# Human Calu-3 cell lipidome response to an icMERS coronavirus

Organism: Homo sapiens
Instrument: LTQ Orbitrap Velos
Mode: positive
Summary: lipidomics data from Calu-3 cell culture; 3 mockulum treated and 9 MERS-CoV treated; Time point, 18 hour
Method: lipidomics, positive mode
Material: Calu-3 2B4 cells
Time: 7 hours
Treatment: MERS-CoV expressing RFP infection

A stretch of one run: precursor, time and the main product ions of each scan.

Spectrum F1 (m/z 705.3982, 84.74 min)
184.0657 40
259.0144 598
309.2215 35
327.1630 24
469.3326 999
517.7375 27
547.2504 33
559.5851 22
560.6846 24
573.5026 31
575.0588 35
579.3867 297
620.1373 70
621.1938 43
623.1976 39
631.4786 41
641.5283 22
643.6491 35
644.8772 67
645.5295 150
646.4307 48
647.5605 107
648.5233 22
660.0111 28
669.5289 48
686.6918 121
687.6187 283
688.5536 51

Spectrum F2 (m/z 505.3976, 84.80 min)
263.0117 40
311.3190 43
317.1742 39
341.0659 50
349.2229 54
375.4279 43
399.1634 39
401.1836 41
403.3098 41
420.0940 51
420.9854 75
423.0045 183
423.9704 50
431.3833 60
433.3735 54
443.5172 65
445.3706 303
446.4510 68
447.2684 141
459.4700 63
461.3888 104
462.3514 42
463.2727 88
469.4611 134
487.4506 999
488.3928 321
489.3971 63
496.7863 247

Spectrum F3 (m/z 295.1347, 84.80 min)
123.0413 169
123.0806 218
130.9855 115
138.0001 313
161.9997 183
178.9737 258
179.0266 999
179.1463 115
180.9149 249
181.0830 167
192.2117 122
192.8694 104
207.0987 434
221.1149 175
227.9727 122
235.1282 152
235.2051 143
237.0555 216
237.1106 254
237.1473 183
276.1995 170
277.1377 331
277.2045 237

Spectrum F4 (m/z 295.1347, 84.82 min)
94.9762 27
97.0264 31
109.0377 28
122.9270 74
137.1172 54
149.1968 29
155.0746 25
159.1511 33
177.1832 37
179.0087 128
181.1082 28
193.0818 38
206.1925 25
207.1588 84
221.2052 53
233.2049 26
234.1586 25
235.1741 242
237.0395 289
249.2816 111
250.1653 29
252.1964 41
253.1929 46
259.2896 55
267.2544 50
276.1400 34
277.2196 999
278.2907 111

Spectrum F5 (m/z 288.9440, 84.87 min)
104.9919 999
106.0858 519
144.9408 22
147.1015 21
172.9713 168
174.9141 135
207.9756 20
227.2003 280
228.2030 40
229.0328 22

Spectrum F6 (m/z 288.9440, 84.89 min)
81.0272 34
88.0833 178
104.9657 982
106.0618 999
107.1103 147
129.0143 65
135.1442 36
149.0362 65
161.1463 85
163.0936 41
177.1877 155
178.0028 36
185.1241 52
191.2258 81
204.1117 135
205.0872 40
227.2254 474
228.2677 185
229.1281 351
230.1989 50
231.0457 257
235.2143 34
243.1324 133
245.2602 125
246.1611 130
247.0717 142
271.2384 679
272.2369 92

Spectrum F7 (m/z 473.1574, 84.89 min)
103.0749 72
104.9918 81
116.9674 75
120.9680 39
168.0260 34
173.8068 35
195.0358 782
195.0979 52
197.0774 48
207.9644 44
228.1055 34
236.0431 34
237.0822 454
264.0066 35
296.9423 80
322.7460 40
340.6664 36
350.3364 37
361.1564 324
417.2181 999
447.3943 33

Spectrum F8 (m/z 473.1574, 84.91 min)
194.9848 72
237.0068 999
245.1763 25
283.1818 25
285.1156 25
286.1191 25
287.0582 36
341.1277 58
357.2118 41
359.1626 32
385.3239 52
387.8646 81
389.0142 33
391.1265 83
399.2894 37
413.3592 130
414.4033 45
415.2230 133
416.3505 31
417.2175 877
427.2482 36
429.2567 50
431.1877 29
437.3437 50
444.7712 27
454.6648 151
455.4164 317
456.4007 101

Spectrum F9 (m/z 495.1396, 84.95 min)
259.0642 999
383.1402 92
439.2024 383

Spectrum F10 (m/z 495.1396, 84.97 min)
258.9875 999
383.1995 38
410.1813 21
413.2271 50
421.3821 26
434.3455 31
435.2609 101
436.2043 25
437.2181 64
439.2083 662
459.1575 38
476.4646 79
477.3877 177
478.4503 38

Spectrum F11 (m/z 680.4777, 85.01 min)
423.4133 63
495.4086 72
513.4689 60
516.1853 85
562.3306 68
567.3504 51
568.3344 54
574.0984 77
575.0961 51
593.6409 72
595.2136 318
596.0941 64
598.3685 92
599.2772 146
607.4883 67
608.4099 68
618.6898 74
620.5648 457
621.6588 136
622.6310 172
623.2484 227
624.4744 363
636.6802 84
644.4549 59
645.6406 161
662.5354 999
663.5638 370
664.5602 77

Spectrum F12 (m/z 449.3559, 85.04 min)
97.0249 23
104.9915 32
107.8983 29
108.8754 25
149.0228 52
150.0270 57
162.1355 30
179.0266 90
207.1812 23
266.9862 38
361.2743 27
374.4186 28
431.3497 29
449.3581 999

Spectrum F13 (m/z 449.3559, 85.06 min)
99.1187 64
123.0540 54
141.0523 189
142.1129 127
143.1172 62
288.8148 77
290.1584 330
291.1742 221
308.2616 62
309.3025 156
337.3583 53
347.2371 51
361.3698 87
364.0079 71
365.1185 78
367.1251 128
375.3342 82
377.4272 65
387.3276 74
389.1676 472
390.2234 67
391.2171 232
405.3470 57
406.2637 83
413.4933 103
431.3826 999
432.3847 206
433.2478 69

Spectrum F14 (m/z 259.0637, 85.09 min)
113.0450 42
123.1052 67
134.9894 41
149.0575 52
152.0159 66
156.8028 512
165.0069 57
172.9955 125
175.1356 51
176.9865 209
185.0700 93
194.0905 43
197.1015 74
198.0568 184
199.0640 201
201.0052 160
203.2173 152
212.1648 64
213.1879 136
214.0691 54
216.0466 228
216.9705 999
224.1003 79
225.0891 55
228.9893 43
240.2365 283
241.1553 899
242.1516 303

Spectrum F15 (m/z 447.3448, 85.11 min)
85.0409 273
99.0425 225
141.0347 910
149.0300 106
287.1203 20
288.0379 23
289.1169 999
307.1679 401
387.2816 42
389.2714 26
429.3651 75
430.9791 54

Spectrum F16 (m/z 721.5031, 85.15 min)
184.0287 158
397.3266 114
439.3191 87
471.3746 93
485.4982 100
515.5658 102
517.4618 104
539.4703 116
591.4157 86
593.5734 105
605.5575 106
633.3889 117
636.2162 348
637.0964 158
639.2631 362
647.6401 204
658.5974 129
659.5279 131
661.4977 571
662.3510 90
663.4017 421
665.6500 90
677.5327 148
684.5537 91
685.6586 170
702.7625 373
703.6315 999
704.6812 212

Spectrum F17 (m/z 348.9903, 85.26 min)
122.9646 45
133.0492 51
154.0569 35
179.2238 44
186.9885 63
193.1277 52
203.0933 49
205.1900 66
209.1086 40
237.0512 38
243.1304 68
247.1842 61
249.0936 42
261.1814 115
265.0714 57
266.9794 277
273.1920 42
289.1749 136
290.1812 36
291.1053 218
303.3427 52
305.2306 105
306.1465 60
313.2534 80
321.2725 74
330.2744 214
331.2082 999
332.2882 61

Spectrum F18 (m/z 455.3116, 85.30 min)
251.1774 92
267.2818 133
269.0528 81
283.2480 71
307.3155 99
309.2549 77
315.1834 255
323.2245 137
325.3065 276
329.2210 218
349.2264 115
353.3523 108
359.1310 163
367.3665 261
370.1331 176
371.1287 331
373.0335 489
381.2798 156
395.1782 549
396.1375 78
397.2230 232
398.3046 74
411.2718 72
412.2395 93
413.3783 200
419.3704 142
437.3360 999
438.3699 232

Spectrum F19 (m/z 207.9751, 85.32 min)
81.0409 158
95.1110 97
98.1189 101
108.1092 45
110.0960 58
119.9671 76
122.9737 77
125.0970 555
133.1105 165
136.1784 64
138.0946 39
139.1372 30
146.0661 104
148.1680 324
150.0729 174
151.0834 338
152.1152 205
163.0300 112
164.1668 201
165.1148 384
166.0215 546
166.9554 184
180.1630 618
180.7906 35
189.0963 493
190.0579 911
191.0045 999
193.0528 79

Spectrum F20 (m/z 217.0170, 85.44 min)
111.0431 62
114.0864 24
115.0460 75
129.1338 72
134.8893 33
146.1682 20
155.1279 322
157.0235 999
157.9478 95
159.1286 58
161.1866 30
173.0280 497
173.8114 22
175.0693 134
175.9707 28
181.2095 45
198.9867 647
200.1444 93

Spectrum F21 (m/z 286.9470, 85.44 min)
104.9918 999
177.0670 86
204.9555 30
205.0446 24

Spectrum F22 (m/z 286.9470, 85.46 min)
104.9301 999
124.9723 26
132.8833 23
155.0355 35
161.0871 23
168.8958 27
176.0376 34
177.0110 73
186.0765 21
187.0922 28
204.9531 130
209.1036 39
213.1289 89
225.2212 40
226.1743 59
227.1700 181
228.0291 30
228.9860 168
231.1179 52
241.1332 56
243.0489 78
244.0254 51
245.1437 135
250.0407 24
259.2736 31
268.1665 106
269.2379 349
270.1025 50

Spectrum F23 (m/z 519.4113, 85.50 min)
179.0330 39
195.0895 49
359.1654 50
389.2679 45
390.4624 60
407.2596 47
413.2376 48
429.4471 51
434.2137 146
435.0111 110
437.2140 224
437.9317 41
445.2609 107
455.3472 44
457.4702 85
459.2395 477
460.2820 86
461.2927 259
462.3290 42
473.5448 74
477.6648 44
483.4182 136
484.4094 43
491.5271 56
501.5226 999
502.4752 301
503.2665 50
510.6822 49

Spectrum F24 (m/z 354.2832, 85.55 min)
103.0037 999
175.0314 527
222.1562 23
269.1201 30
271.9657 65
273.0886 22
294.1798 72
295.0081 44
296.2597 39
309.2428 21
311.2190 23
312.2305 28
318.2988 41
319.3482 28
336.2745 215
337.2740 335

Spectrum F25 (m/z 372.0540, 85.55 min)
104.9919 72
138.9930 24
162.0083 23
228.9011 999
283.2633 21
297.9841 25
314.0026 37
315.0104 274

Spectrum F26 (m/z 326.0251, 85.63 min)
98.9838 141
153.0698 33
163.0336 40
174.9917 33
197.0780 27
216.9890 21
223.9944 293
224.9786 535
233.0360 48
249.9738 127
251.0447 22
253.1407 21
266.0051 121
266.9861 999
267.0105 223
267.1543 25
267.9617 21
267.9921 77

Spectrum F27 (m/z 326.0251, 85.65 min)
122.9585 36
132.9971 41
137.0568 45
163.1361 23
174.9709 29
177.1608 47
183.0838 50
197.0735 128
221.1957 38
239.1496 31
245.1011 142
249.3027 34
250.9884 325
253.2316 113
255.1941 26
266.1093 54
267.0386 999
268.1466 46
269.1783 54
271.2066 29
280.2830 22
281.3077 22
283.0093 30
284.2148 27
285.1288 59
308.3171 63
309.3459 269
310.3454 67

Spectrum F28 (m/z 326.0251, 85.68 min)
222.9932 35
223.9776 69
224.9784 350
265.0046 23
266.0054 407
266.9888 999

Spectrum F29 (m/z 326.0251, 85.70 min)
137.0190 33
179.1318 39
180.8575 83
182.1180 22
187.0449 26
193.1083 34
194.1399 25
211.2004 39
237.2494 29
241.1728 54
244.1216 38
252.3006 43
265.2644 166
266.0544 999
267.0489 335
268.0822 91
269.1540 24
279.3039 31
280.3284 26
281.2961 27
283.1670 42
284.2958 58
289.3348 48
290.3419 37
291.3654 37
307.2805 290
308.2744 478
309.2687 216

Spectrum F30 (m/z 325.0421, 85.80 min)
123.0082 48
135.0938 41
137.0264 69
167.0127 37
179.0304 45
181.0333 48
193.2049 35
209.1523 77
233.2427 35
237.2520 60
243.1440 74
247.2708 45
251.1746 43
253.2874 42
263.2945 112
264.2676 88
265.0391 999
266.0189 230
267.1106 205
279.1933 96
281.1927 45
282.1724 46
283.3022 62
288.3152 36
289.3478 161
306.3006 203
307.2592 796
308.2251 86

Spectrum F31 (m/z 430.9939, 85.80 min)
98.9838 999
104.9920 725
108.0172 24
132.9537 26
138.8444 25
159.8318 33
180.9819 25
202.7885 25
208.9529 376
210.9501 215
237.1684 23
257.3107 28
265.8928 29
268.1696 25
294.8987 27
307.0089 31
311.2940 724
312.2982 149
320.9176 77
333.0019 28
342.0183 43
343.0152 112
360.0227 35
361.0258 45
381.8550 27
392.7613 29
411.2603 25

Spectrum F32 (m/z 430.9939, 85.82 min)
104.9887 149
208.9891 140
210.8518 70
237.0106 140
269.1232 61
311.3135 999
312.3067 188
318.9085 388
320.8835 760
322.0080 56
342.0729 55
343.1744 187
346.1534 72
347.1277 67
349.1241 423
369.3442 82
371.1126 308
372.2370 55
373.1866 190
385.4197 65
387.2549 84
389.2643 56
395.3947 84
403.4048 56
412.3483 123
413.2899 703
414.3416 144
422.3792 78

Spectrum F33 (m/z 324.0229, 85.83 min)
222.9762 221
238.9999 56
264.0028 432
264.9866 999

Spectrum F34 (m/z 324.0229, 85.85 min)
129.0572 64
153.0313 50
155.0727 52
165.0908 59
178.9887 136
180.1058 119
181.1201 67
209.2224 138
225.1572 62
235.1638 96
236.1789 107
238.9825 210
243.0261 75
249.2698 60
262.2723 104
263.1831 189
264.0528 705
265.0519 611
266.1376 215
267.2376 96
268.2180 56
281.2747 50
282.2194 75
288.2123 56
305.2874 699
306.2107 999
307.2436 205
316.0598 55

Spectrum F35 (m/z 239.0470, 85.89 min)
116.9678 599
117.9711 227
124.1119 28
134.9784 41
135.9816 24
138.0003 371
138.9845 28
152.8908 22
156.0107 29
162.0002 186
179.0268 476
179.0777 24
180.0110 36
180.9948 245
182.1538 115
195.0359 454
196.0393 999
196.1692 32
197.0404 511
222.1850 58

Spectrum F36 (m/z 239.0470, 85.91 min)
123.1004 24
124.1368 30
133.0898 60
138.1193 31
139.1772 24
165.1555 20
178.1364 64
178.9868 999
181.1416 81
182.1816 113
193.1376 31
195.0283 383
196.0126 865
197.0054 521
220.2375 30
221.1349 451
222.1645 107

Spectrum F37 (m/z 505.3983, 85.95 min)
235.0538 39
237.1018 33
305.2285 32
362.8883 64
375.3240 34
389.1354 34
393.4366 30
411.4214 32
417.4471 70
420.0999 54
420.9806 35
423.1436 104
429.3836 34
433.2337 39
443.4930 77
445.3243 174
446.1662 60
447.1587 149
448.2687 38
461.3117 37
462.3629 38
463.4429 30
469.4004 81
486.2777 31
487.3813 548
488.3914 197
496.8757 172
505.3914 999

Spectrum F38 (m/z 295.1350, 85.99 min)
111.0459 51
123.0629 76
137.0818 51
139.1248 46
141.0410 36
149.0438 40
157.0601 35
176.9829 53
179.0846 118
197.1815 38
207.0887 97
209.1334 63
213.0262 46
217.1664 38
221.1551 98
223.1399 44
235.1654 312
236.0173 36
237.0760 398
239.2245 50
249.2013 77
251.1604 78
252.1042 47
253.1465 83
259.1935 122
276.2892 49
277.1724 999
278.2634 179

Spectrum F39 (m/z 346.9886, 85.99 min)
104.9920 999
137.0959 159
161.0177 194
162.2023 145
205.9596 135
285.1830 270
286.9808 340
329.1905 145
339.7289 132

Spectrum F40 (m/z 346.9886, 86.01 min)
161.0508 78
163.2136 107
177.1748 93
186.9888 149
189.1099 64
193.1202 85
194.0713 122
203.1761 119
211.0528 57
233.1394 76
249.1361 56
259.2177 133
262.1014 177
264.9607 227
275.1606 124
283.2022 68
287.2223 533
289.0197 257
301.2630 227
303.3236 93
304.2147 78
305.0058 238
309.2383 101
311.2895 101
328.3212 224
329.2651 999
330.2509 182
339.1483 73

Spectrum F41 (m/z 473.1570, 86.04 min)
103.0749 127
104.9921 125
116.9666 43
133.9458 35
179.8996 36
191.1041 40
195.0358 753
217.0171 53
237.0824 485
296.9413 85
348.0062 40
361.1560 356
399.1905 59
405.7332 37
417.2177 999
466.9755 43

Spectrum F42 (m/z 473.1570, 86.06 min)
175.0250 24
195.0340 90
237.0528 999
255.2027 41
286.9436 25
289.0037 26
325.2329 31
341.2488 26
343.3170 33
363.0746 26
373.3435 36
385.3121 37
388.4018 25
391.2343 54
392.1499 24
413.3087 155
414.3071 27
415.3079 117
416.1967 28
417.2694 685
429.2511 54
430.2290 27
431.2988 35
437.2791 45
438.1613 25
454.4532 57
455.3968 285
456.3620 53

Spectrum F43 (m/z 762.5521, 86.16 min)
184.0464 93
184.9751 40
506.5381 33
551.4775 37
607.3184 87
617.6241 30
621.4719 35
646.4127 50
663.4623 999
673.5673 29
676.2628 30
677.2736 78
678.2367 59
680.4774 39
688.5571 34
700.9453 44
701.7916 35
702.6185 172
703.6120 107
704.4480 31
705.2576 86
720.6304 52
726.7616 32
728.0662 41
732.6004 46
736.5704 30
744.6427 362
745.7792 115

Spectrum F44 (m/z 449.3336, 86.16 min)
95.0854 538
109.9757 346
123.1176 567
146.8339 422
149.0238 999
150.0270 609
154.8400 379
179.0267 669
184.1289 365
196.9562 398
224.9779 818
318.0124 306

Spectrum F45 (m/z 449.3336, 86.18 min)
85.0185 93
100.0884 73
141.0927 294
142.0259 154
178.9880 77
267.0457 68
289.0267 187
290.0909 237
291.0733 352
308.1073 98
309.2510 85
361.2394 113
364.1850 124
367.0628 243
368.1047 73
375.2759 62
387.4071 96
389.2619 522
390.0425 74
391.1309 303
403.3574 63
405.3150 63
406.1302 59
407.2500 85
413.4734 134
431.3327 999
432.2309 249
433.2425 73

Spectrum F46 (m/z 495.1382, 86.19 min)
259.0644 999
383.1405 93
439.2025 358

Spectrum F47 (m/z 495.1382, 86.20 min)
259.0542 999
383.1934 49
407.2423 20
410.2318 23
413.2415 79
421.2790 25
434.3436 27
435.2589 108
437.3059 34
438.3459 22
439.2511 796
458.7879 25
459.5239 24
476.4717 52
477.3819 201

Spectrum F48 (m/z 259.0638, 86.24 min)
83.0420 47
123.0868 61
137.0383 39
139.0576 51
156.9185 523
159.0720 50
169.1301 51
177.0572 88
183.9957 48
185.0747 45
185.9791 40
188.0585 31
189.1851 55
198.1576 170
199.1298 136
200.1030 128
201.0868 124
213.0721 95
215.0329 113
216.1100 55
216.9604 999
217.8940 104
223.2094 55
227.0341 36
231.1400 40
239.9815 146
241.0840 460
242.1584 154

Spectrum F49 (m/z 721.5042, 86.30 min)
184.1249 176
311.2355 118
465.5257 96
469.4839 100
478.3982 131
485.4807 202
537.6951 109
605.2590 113
633.8442 116
636.2072 387
637.1313 175
639.4152 402
645.5422 120
647.5938 129
660.8126 460
661.5588 541
662.7313 235
663.5833 450
665.5507 99
675.5352 96
677.1807 143
678.6271 103
685.7208 210
686.6337 126
702.9832 282
703.7235 999
704.7174 230
712.6332 160

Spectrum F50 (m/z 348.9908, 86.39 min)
94.0102 169
95.0847 304
95.9506 194
104.9920 649
121.9703 195
125.0612 162
142.9379 298
181.0829 194
184.9853 999
190.2164 160
213.8993 234
217.9474 173
261.1477 286
288.9802 525
299.9340 191
314.2042 184
331.1909 291
331.2428 211
335.8138 197

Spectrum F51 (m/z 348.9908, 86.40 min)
81.0520 38
163.0628 51
177.0013 65
187.0843 77
187.9979 36
195.0921 40
209.1660 47
233.0685 47
234.0939 39
247.0969 71
249.0764 64
261.2404 127
264.1200 53
266.9367 301
273.0587 54
275.2694 58
287.2047 53
289.1591 376
291.2282 250
303.3239 52
305.0989 68
306.1510 73
307.1336 127
313.2855 148
321.3649 55
330.3545 126
331.2310 999
332.2832 129
